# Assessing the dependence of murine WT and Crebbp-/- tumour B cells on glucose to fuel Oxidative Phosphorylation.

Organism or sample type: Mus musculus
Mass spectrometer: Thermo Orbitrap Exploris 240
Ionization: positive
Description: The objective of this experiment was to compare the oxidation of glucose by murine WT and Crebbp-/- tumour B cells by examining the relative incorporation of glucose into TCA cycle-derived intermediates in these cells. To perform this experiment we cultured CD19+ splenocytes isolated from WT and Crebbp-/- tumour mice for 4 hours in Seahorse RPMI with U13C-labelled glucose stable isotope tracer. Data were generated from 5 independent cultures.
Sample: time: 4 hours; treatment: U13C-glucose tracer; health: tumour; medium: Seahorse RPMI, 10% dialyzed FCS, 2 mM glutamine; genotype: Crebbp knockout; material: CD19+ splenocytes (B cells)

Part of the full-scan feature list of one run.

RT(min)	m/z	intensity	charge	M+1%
16.12	142.948	6.5e4	-	-
16.14	277.199	8.0e4	-	-
16.14	120.972	7.5e4	-	-
16.16	175.133	5.3e4	-	-
16.17	296.052	1.1e5	-	-
16.19	144.066	8.5e4	-	-
16.20	118.086	6.4e5	-	-
16.20	186.944	1.2e5	-	-
16.20	186.912	5.3e4	-	-
16.24	218.949	7.7e4	-	-
16.24	212.052	5.9e4	-	-
16.27	215.094	1.7e5	-	-
16.27	136.950	5.1e4	-	-
16.29	339.621	1.2e5	-	-
16.30	617.277	4.9e4	-	-
16.32	512.235	1.3e5	-	-
16.32	260.912	5.4e4	-	-
16.35	194.085	1.0e6	-	-
16.35	202.922	2.0e5	-	-
16.35	162.929	1.9e5	-	-
16.37	288.144	5.3e4	-	-
16.38	407.192	9.0e4	-	-
16.38	354.036	6.0e4	-	-
16.40	118.086	5.7e5	-	-
16.40	102.055	4.7e5	-	-
16.40	97.991	4.1e5	-	-
16.40	212.088	3.5e5	-	-
16.40	201.973	4.7e4	-	-
16.43	137.984	8.7e4	-	-
16.45	124.041	5.1e4	-	-
16.50	194.118	1.0e6	-	-
16.50	656.253	3.7e5	-	-
16.50	395.999	4.7e4	-	-
16.51	100.075	1.7e5	-	-
16.51	188.092	5.7e4	-	-
16.51	175.133	5.0e4	-	-
16.53	406.189	1.0e6	-	-
16.53	235.077	4.9e4	-	-
16.55	296.926	1.0e5	-	-
16.58	343.165	8.1e4	-	-
